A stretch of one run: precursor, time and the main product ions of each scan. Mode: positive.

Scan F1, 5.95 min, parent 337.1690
mass: 93.068,97.065,97.111,101.062,107.053,107.084,112.112,123.080,123.086,125.062,135.081,141.097,157.092,177.090,195.101,201.129,223.140,226.120,235.143,237.163,238.082,238.100,238.190,239.132,249.184,249.194,255.137,256.167,261.150,279.157,279.167,280.160,281.146,301.191,319.185,337.170
I(rel): 37,28,29,31,34,34,73,31,33,44,28,30,35,30,34,39,39,40,34,70,29,36,33,43,28,30,28,47,59,92,37,39,40,28,48,100

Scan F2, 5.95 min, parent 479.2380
mass: 112.112,126.129,149.024,155.074,163.120,198.137,207.064,207.074,208.096,210.075,221.073,251.089,251.128,254.145,262.137,265.101,265.114,266.123,357.116,358.125,365.153,377.082,380.262,398.221,404.290,417.243,422.184,452.786,461.231,461.274,461.292,461.340,461.361,462.304,462.329,479.232
I(rel): 78,23,55,12,18,13,30,15,15,13,18,28,13,13,17,96,100,13,62,18,16,32,28,21,17,19,13,24,23,25,13,13,20,24,30,86

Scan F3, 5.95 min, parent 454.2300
mass: 100.114,107.048,112.079,112.111,112.117,114.091,123.081,149.025,155.132,173.096,182.164,226.194,239.140,249.116,256.211,281.168,293.174,293.190,310.252,322.245,338.154,367.190,373.206,373.226,374.721,411.298,436.210,436.230,436.300,436.330,436.353,437.228,437.257,437.277,437.332,454.235
I(rel): 41,17,17,90,64,72,17,29,21,20,38,35,20,17,17,19,34,43,17,21,20,22,18,24,17,21,22,100,22,27,26,32,29,18,25,82

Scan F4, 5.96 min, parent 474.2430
mass: 149.026,179.069,349.189,363.253,375.156,392.213,427.796,456.260,457.240,457.267,457.316
I(rel): 38,40,100,32,31,36,27,29,35,49,27

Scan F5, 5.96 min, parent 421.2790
mass: 79.059,112.115,123.076,126.139,127.066,139.081,140.147,149.022,157.085,207.067,237.110,248.110,251.125,257.158,267.200,277.141,289.160,291.181,303.198,305.101,306.103,329.223,339.184,339.221,339.233,339.246,361.197,363.184,363.215,363.232,381.153,403.213,403.294,404.208,404.236,404.295
I(rel): 21,100,15,17,16,16,16,36,26,18,13,18,15,14,14,20,12,17,13,47,13,13,14,21,40,27,16,25,13,18,13,41,37,14,19,38

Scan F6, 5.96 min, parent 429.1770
mass: 102.056,112.110,114.092,135.076,135.085,142.126,143.139,149.026,161.093,161.101,173.097,173.108,174.099,193.047,197.131,197.157,231.165,234.114,235.113,247.140,309.089,309.102,310.102,315.235,326.175,329.210,329.226,330.209,347.212,347.236,348.156,348.222,393.273,401.204,401.217,411.190
I(rel): 15,6,5,5,8,6,5,16,4,8,27,5,7,5,4,6,4,100,9,4,8,9,4,4,5,5,7,5,5,5,5,6,5,4,5,6

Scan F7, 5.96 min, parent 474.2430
mass: 100.113,105.036,107.049,112.104,112.114,112.120,135.079,139.052,149.020,159.100,179.069,182.122,199.135,205.061,207.070,209.185,249.120,253.749,257.137,259.027,263.136,282.151,296.232,349.184,350.190,351.212,375.161,387.207,392.242,418.347,456.204,456.304,457.215,457.267,457.285,457.308
I(rel): 23,24,25,20,25,30,22,23,28,28,29,20,22,31,30,19,21,21,25,20,20,23,19,100,22,55,47,36,52,20,29,56,20,70,35,34

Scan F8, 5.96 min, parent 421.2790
mass: 112.106,112.112,112.118,133.072,139.130,149.029,149.138,157.082,157.094,160.077,170.127,171.117,179.094,207.058,207.070,209.101,225.113,261.126,293.138,305.102,316.233,322.243,333.203,339.127,339.228,340.166,358.222,361.241,363.174,380.191,381.189,403.214,403.243,403.289,403.302,404.314
I(rel): 44,52,52,32,29,47,29,49,40,26,29,32,27,32,100,28,32,31,66,45,34,32,35,27,73,55,28,26,92,32,28,58,41,27,36,57

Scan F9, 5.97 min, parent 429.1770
mass: 102.055,112.113,112.122,114.093,128.067,135.082,142.125,143.137,149.023,155.084,161.096,173.099,192.141,193.049,196.171,218.124,234.114,235.118,273.101,276.160,294.194,301.263,304.208,309.097,310.108,310.248,314.232,315.233,330.142,330.206,331.137,347.154,348.225,411.180,411.294,412.266
I(rel): 18,22,12,10,11,49,20,16,28,10,15,34,16,31,13,10,100,16,29,8,9,9,10,62,12,10,17,15,11,10,9,11,8,14,10,24

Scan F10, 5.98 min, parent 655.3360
mass: 99.049,112.115,143.120,166.090,179.154,180.102,215.149,251.093,265.137,292.164,362.225,413.124,413.181,462.319,464.954,467.215,485.236,497.321,500.220,530.342,535.296,535.772,548.274,556.320,557.412,563.380,566.308,598.458,634.453,635.276,637.329,637.471,637.843,638.276,638.383,639.329
I(rel): 50,100,30,30,57,31,34,43,54,31,43,90,41,34,39,32,63,32,32,30,31,47,32,30,31,36,32,43,38,45,37,38,38,48,67,41

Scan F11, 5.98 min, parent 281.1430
mass: 67.058,81.072,91.052,103.057,105.070,107.092,109.064,109.103,111.080,118.077,119.085,120.088,122.022,136.117,137.098,137.107,140.106,142.073,145.088,145.097,157.083,157.098,159.115,171.081,175.115,177.133,182.088,199.135,200.069,205.056,205.121,236.147,238.112,239.107,245.149,264.202
I(rel): 22,17,38,20,31,22,20,51,18,30,23,20,19,16,84,17,15,15,43,25,15,18,23,17,15,34,15,39,15,16,15,100,20,17,19,19

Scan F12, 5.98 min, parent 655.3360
mass: 112.114,173.087,207.067,216.148,245.150,261.176,265.137,386.161,413.121,417.677,431.194,455.710,505.233,506.270,556.266,570.122,584.425,611.489,616.864,618.312,620.419,637.325,637.353,638.374,639.267,639.341,646.951,647.815
I(rel): 32,52,33,56,42,52,100,60,53,70,50,40,74,32,34,32,60,34,37,35,71,58,44,40,37,35,77,38

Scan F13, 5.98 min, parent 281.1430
mass: 77.040,91.052,93.069,95.087,107.085,109.054,109.101,111.047,113.068,119.086,119.092,121.078,121.108,122.034,123.080,127.067,133.068,134.092,137.093,137.099,137.110,145.092,157.112,159.119,165.106,166.088,172.067,177.139,203.060,218.195,221.143,233.184,234.129,236.146,239.140,266.105
I(rel): 14,17,18,14,15,18,37,15,15,17,13,17,17,20,13,17,15,18,32,54,36,69,15,19,16,14,15,21,14,17,14,26,15,100,15,18

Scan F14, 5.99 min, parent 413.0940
mass: 83.052,105.034,105.070,112.111,114.088,114.096,127.032,129.055,147.062,147.070,149.020,151.111,151.120,166.126,169.044,169.052,207.072,210.144,240.215,245.104,251.093,252.110,265.227,291.085,292.086,296.172,300.271,331.217,332.205,332.225,367.186,370.210,372.221,395.217,396.227,396.247
I(rel): 7,98,5,20,5,5,5,11,5,5,4,9,5,7,4,6,6,4,4,4,50,6,6,100,8,3,10,10,12,4,5,4,6,4,10,6

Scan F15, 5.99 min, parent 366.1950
mass: 83.095,98.096,100.114,109.101,112.111,121.102,139.076,140.116,179.114,182.096,195.108,195.116,203.078,209.059,211.154,226.136,237.113,263.185,266.150,266.165,279.157,279.193,284.130,284.168,284.177,285.161,285.179,292.196,300.158,309.164,348.176,348.203,348.218,348.239,349.193,366.191
I(rel): 24,21,23,20,100,20,20,15,26,17,16,16,18,17,18,16,24,27,19,18,16,24,15,38,16,26,22,34,16,26,18,17,21,33,78,41

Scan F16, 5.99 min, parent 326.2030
mass: 79.054,82.064,82.070,83.084,91.053,93.071,95.090,97.102,100.073,100.108,100.115,107.085,107.093,112.113,114.089,119.089,121.106,124.113,125.096,125.109,125.116,135.081,142.121,152.108,153.093,153.114,171.099,197.149,224.198,227.147,227.157,244.183,244.196,245.163,255.109,282.244
I(rel): 5,2,2,4,3,3,4,6,2,2,13,11,5,4,3,3,2,53,9,2,2,3,4,100,2,2,2,2,3,2,2,2,2,2,2,2

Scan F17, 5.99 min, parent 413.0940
mass: 83.051,105.033,106.041,111.045,112.115,114.099,119.085,119.093,123.041,129.053,130.052,135.081,137.099,147.059,151.111,165.088,166.127,173.094,181.092,251.091,252.102,267.203,270.117,273.189,275.206,286.181,291.084,292.099,315.169,325.192,331.139,331.166,331.206,332.192,396.263,396.308
I(rel): 7,100,7,19,31,8,6,9,6,28,6,6,15,8,7,6,6,6,6,48,11,6,9,11,7,7,83,8,7,7,9,6,16,9,8,7

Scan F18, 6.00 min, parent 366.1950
mass: 100.116,112.113,117.090,121.044,135.076,142.940,173.129,184.080,185.123,185.138,195.108,210.148,221.116,222.190,223.137,232.126,234.112,239.133,240.097,261.245,267.062,277.221,284.140,284.165,285.168,292.170,305.154,305.207,307.190,308.194,309.169,309.198,309.219,321.675,323.223,349.195
I(rel): 35,84,21,18,24,19,20,20,21,38,20,22,22,19,44,19,19,23,23,18,23,36,21,93,20,27,20,21,31,26,100,31,27,18,30,84

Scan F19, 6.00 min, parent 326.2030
mass: 79.056,83.087,95.088,97.102,97.107,98.103,100.109,100.115,107.081,107.088,109.109,111.086,112.112,114.093,123.083,124.113,125.098,125.115,135.084,139.008,149.024,152.108,153.108,153.118,170.120,171.099,171.126,193.090,212.144,224.214,235.109,236.125,240.103,243.152,245.171,268.168
I(rel): 4,3,2,2,3,3,4,12,3,7,2,2,5,4,3,44,6,3,4,2,2,100,3,2,2,3,2,2,2,2,2,2,2,2,2,2

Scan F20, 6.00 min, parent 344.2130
mass: 79.056,83.086,95.088,98.095,100.111,100.116,107.084,107.091,124.113,125.097,125.121,139.082,142.122,152.107,153.097,153.105,153.115,157.104,161.097,170.120,171.102,188.145,202.163,205.166,219.183,224.204,224.212,244.168,246.184,252.195,262.162,262.176,262.186,263.176,305.138,326.187
I(rel): 2,1,1,1,3,6,3,5,20,5,1,1,2,100,1,2,4,1,1,2,1,1,2,1,1,3,2,1,1,2,1,4,5,6,2,1

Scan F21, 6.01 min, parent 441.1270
mass: 83.084,100.110,111.044,112.113,114.093,114.102,130.076,138.125,149.136,197.078,198.088,205.167,209.167,210.156,211.093,220.096,230.219,237.119,245.140,253.103,267.122,267.132,271.154,287.072,295.229,317.118,323.239,326.283,339.277,359.211,359.233,360.177,360.225,381.233,397.303,424.228
I(rel): 4,5,3,100,17,3,3,3,3,15,3,5,4,12,6,4,3,3,4,6,15,4,3,3,5,3,4,4,3,4,3,3,4,4,3,8

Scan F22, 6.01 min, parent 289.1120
mass: 83.085,93.067,106.069,107.082,107.091,112.113,121.109,131.084,133.110,135.092,136.113,137.093,145.100,157.095,158.067,159.118,161.078,161.105,163.091,167.107,168.102,170.112,172.114,173.132,190.130,191.101,194.123,203.027,207.124,208.072,208.133,208.156,215.150,229.187,244.206,272.168
I(rel): 56,55,44,60,92,53,40,85,65,63,54,64,39,58,41,43,58,46,40,74,46,42,42,48,85,41,70,46,44,61,100,56,41,41,46,91

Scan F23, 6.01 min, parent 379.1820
mass: 112.114,114.093,125.109,137.096,146.061,146.073,149.025,149.101,155.073,207.067,208.068,227.150,235.078,235.132,236.143,244.201,252.140,253.102,262.183,273.185,280.138,291.193,297.142,298.142,298.188,305.124,315.188,317.210,319.153,321.171,343.196,361.197,362.201,362.243,362.293,379.178
I(rel): 58,11,12,9,21,13,36,12,12,21,16,9,9,63,16,11,10,9,10,17,10,52,19,10,14,12,9,16,20,36,9,23,11,14,11,100

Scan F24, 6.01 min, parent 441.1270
mass: 83.086,100.113,112.113,113.110,114.088,114.094,171.103,182.153,187.153,197.084,210.149,211.098,211.107,220.183,224.170,228.164,231.124,236.111,245.135,245.148,253.101,253.115,267.111,267.125,285.144,290.130,297.216,309.257,326.291,340.747,341.191,342.176,360.221,423.233,424.279,425.203
I(rel): 4,4,100,4,6,11,3,4,4,26,9,16,4,4,3,4,4,3,6,6,7,4,7,20,4,3,3,4,3,3,3,3,3,3,4,3

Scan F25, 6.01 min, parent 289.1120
mass: 105.073,106.076,107.086,111.048,112.114,117.071,121.101,122.098,123.074,123.083,125.067,128.064,129.071,133.099,134.068,137.098,145.069,145.102,148.085,148.093,149.089,153.032,154.096,161.143,167.035,175.114,188.122,208.132,208.147,211.087,213.098,215.114,217.115,271.236,272.164,272.201
I(rel): 34,36,91,59,51,100,35,37,34,38,47,36,83,35,42,46,57,70,78,41,44,35,58,78,39,46,37,44,63,47,44,38,43,55,71,74

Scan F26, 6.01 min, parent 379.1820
mass: 79.063,97.067,105.041,109.066,112.109,112.114,121.064,123.081,130.054,139.052,146.059,149.026,149.105,182.104,196.167,207.062,207.119,217.163,235.136,242.083,251.125,273.142,273.182,280.057,291.194,298.146,298.193,305.139,312.161,319.147,319.185,321.170,321.179,322.188,361.202,361.224
I(rel): 31,21,20,18,25,44,19,42,17,21,62,100,21,25,26,38,19,19,49,23,30,17,21,19,83,18,19,21,18,42,19,55,19,25,38,31

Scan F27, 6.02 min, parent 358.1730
mass: 107.050,107.056,112.108,112.114,121.033,135.081,136.087,142.050,149.028,152.107,153.055,165.090,182.079,188.116,202.156,203.122,214.136,223.138,224.112,229.083,229.093,241.140,247.098,248.102,255.825,260.203,260.220,276.122,276.169,276.198,277.126,277.195,299.179,299.192,299.207,318.142
I(rel): 13,3,2,5,3,100,8,2,1,1,4,1,2,1,1,1,1,1,1,2,2,1,87,12,2,2,2,21,1,2,2,2,4,10,2,1

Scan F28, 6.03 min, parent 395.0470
mass: 112.076,112.109,112.117,114.092,114.101,119.082,121.029,135.088,138.135,149.025,150.028,166.121,166.133,171.007,184.136,195.193,196.171,207.066,208.068,208.080,213.194,213.205,229.048,237.147,248.076,251.163,279.213,307.188,314.174,336.199,337.168,337.198,377.194,377.221,378.300,378.315
I(rel): 3,9,7,15,4,3,4,4,4,100,4,3,3,16,4,4,57,65,3,3,4,3,24,3,3,3,7,3,3,3,3,5,3,4,3,3

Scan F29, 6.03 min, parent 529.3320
mass: 89.056,89.062,103.077,112.110,112.117,114.096,121.029,123.080,133.087,133.104,135.076,147.101,147.112,191.131,207.063,265.111,266.116,304.210,325.228,337.219,355.242,359.271,362.171,379.144,413.660,431.329,442.686,447.245,477.211,494.326,501.378,511.269,512.339,512.395,513.225,513.373
I(rel): 21,100,33,26,40,21,18,22,71,17,17,28,17,15,21,22,16,15,15,16,15,15,18,14,16,15,47,14,23,20,15,16,25,15,24,15

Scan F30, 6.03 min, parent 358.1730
mass: 95.052,107.050,112.114,122.103,124.118,135.081,136.082,136.091,142.057,153.051,164.109,172.104,182.078,189.128,197.103,204.096,213.128,215.117,226.133,235.192,247.097,254.159,259.139,260.203,276.125,276.134,276.201,277.137,277.152,277.195,277.211,277.226,299.185,317.167,317.198,340.245
I(rel): 2,18,7,2,2,100,3,3,2,3,3,2,2,2,2,3,2,2,2,3,74,2,2,6,15,5,2,3,6,6,2,5,18,2,2,2

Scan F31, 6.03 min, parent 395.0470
mass: 93.069,100.115,112.115,113.067,114.092,139.079,147.084,149.025,150.029,155.049,166.122,166.132,171.007,184.136,189.099,193.083,196.171,207.064,207.073,208.068,213.187,213.200,226.152,229.047,230.169,237.146,279.205,281.186,303.118,314.172,337.194,337.210,377.192,377.244,377.266,378.303
I(rel): 3,6,16,3,16,3,3,100,5,3,3,3,22,3,3,3,67,38,16,6,3,5,4,37,3,3,6,3,5,6,3,5,3,3,3,3

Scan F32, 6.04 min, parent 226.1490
mass: 55.055,67.058,69.070,77.037,79.054,81.065,81.071,83.085,91.054,93.068,95.085,96.088,97.072,97.101,97.109,99.080,107.053,107.085,111.083,111.115,121.102,124.114,126.080,128.061,131.085,138.130,145.103,168.089,180.173,183.086,184.089,184.123,210.127,211.132,211.140,211.149
I(rel): 15,26,34,14,100,16,74,44,69,71,77,32,35,18,14,15,15,58,38,15,79,39,18,18,29,20,19,15,26,25,17,17,44,34,58,21

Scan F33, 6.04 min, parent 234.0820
mass: 77.039,77.049,78.047,91.056,91.062,95.046,95.054,103.058,105.065,105.073,107.050,115.057,117.070,118.072,119.089,121.102,127.057,129.068,131.049,131.091,133.063,133.105,135.082,136.087,144.055,145.061,145.105,147.082,153.142,158.076,161.097,173.100,192.078,203.017,208.125,219.099
I(rel): 4,3,3,5,5,7,4,4,6,13,100,19,29,3,7,5,4,5,4,4,9,4,73,5,6,7,5,3,5,6,4,4,4,3,3,4

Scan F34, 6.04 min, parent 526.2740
mass: 184.133,254.203,282.151,283.143,303.135,346.323,347.318,347.337,400.333,405.118,426.320,427.194,428.327,429.333,444.329,446.343,508.284,508.312,509.286,509.306
I(rel): 1,1,1,1,1,19,1,2,2,1,2,1,100,28,1,5,8,1,2,1

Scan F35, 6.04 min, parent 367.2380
mass: 59.048,83.085,85.036,97.063,106.069,112.113,114.091,141.080,147.053,161.104,175.108,181.084,185.105,203.085,205.104,205.156,211.140,219.134,223.126,235.135,236.122,249.078,267.184,269.177,279.191,280.136,285.167,286.185,286.199,296.133,307.196,309.159,309.168,310.172,330.257,349.204
I(rel): 17,18,18,20,16,100,18,20,15,30,17,16,18,16,19,17,15,29,25,19,17,21,15,23,18,18,68,31,20,15,34,39,17,24,15,22

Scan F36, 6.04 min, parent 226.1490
mass: 67.054,69.071,69.076,77.046,79.055,79.061,81.071,81.076,83.087,91.054,91.059,93.070,95.085,96.080,97.063,97.069,97.100,105.069,107.084,107.092,109.103,111.085,119.084,121.097,121.102,122.104,124.119,131.081,131.089,138.130,156.096,180.184,187.124,196.117,197.118,211.134
I(rel): 39,29,20,33,68,25,45,14,72,57,18,68,100,16,18,19,20,18,30,23,24,17,15,14,41,19,19,15,40,20,16,25,17,15,14,20

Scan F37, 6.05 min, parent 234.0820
mass: 77.041,80.060,91.055,91.063,93.069,95.057,95.085,103.051,105.069,105.075,107.049,108.050,115.053,115.059,116.060,117.070,117.075,118.071,119.084,128.064,129.076,130.080,133.063,135.081,142.077,144.064,145.072,145.095,145.105,147.076,153.074,153.137,159.077,159.114,159.126,176.051
I(rel): 6,4,22,7,6,5,7,6,24,7,99,9,29,9,7,18,6,5,7,5,8,5,5,100,5,4,5,5,6,5,8,6,5,5,5,6

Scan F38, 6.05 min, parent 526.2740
mass: 112.112,114.094,114.100,182.129,210.149,244.215,254.214,264.251,282.133,291.305,323.136,339.233,346.323,346.350,347.324,347.345,360.155,367.085,399.986,409.184,426.314,428.328,429.327,429.344,440.264,444.322,445.337,446.340,447.343,467.318,477.777,490.309,499.844,508.282,509.313,526.276
I(rel): 2,1,2,1,2,2,3,3,3,1,1,1,49,1,6,1,2,1,2,1,3,100,18,7,1,1,3,10,4,1,1,1,3,11,5,7

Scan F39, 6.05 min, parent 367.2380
mass: 59.050,59.054,68.059,83.086,83.092,105.073,112.115,113.115,114.093,117.097,121.037,123.117,137.096,142.109,145.102,153.091,157.079,163.130,185.072,195.141,196.149,202.101,204.081,205.132,211.091,213.135,246.168,255.079,269.180,285.185,286.176,286.189,287.189,307.127,309.166,350.205
I(rel): 37,26,15,19,23,20,100,26,36,32,15,16,18,15,32,14,16,20,17,17,20,18,14,16,18,25,26,16,17,22,60,29,18,15,28,16

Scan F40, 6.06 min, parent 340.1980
mass: 83.088,97.067,107.051,111.083,114.090,121.101,127.052,132.055,145.066,146.062,146.071,158.116,159.089,159.118,161.139,162.093,170.122,177.106,192.017,195.107,204.178,222.189,240.198,244.170,245.173,245.183,255.153,258.146,258.160,259.185,266.229,291.183,300.133,305.170,323.224,340.199
I(rel): 4,27,5,3,4,4,4,3,32,7,3,4,3,4,6,72,4,4,3,4,3,7,6,100,16,8,3,7,5,6,5,3,3,3,4,6

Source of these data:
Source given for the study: cover crops
Preparation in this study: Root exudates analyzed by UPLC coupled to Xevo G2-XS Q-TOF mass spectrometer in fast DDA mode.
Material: root exudate
Data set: CoverCrop RootExudates LCMS/MS DDA
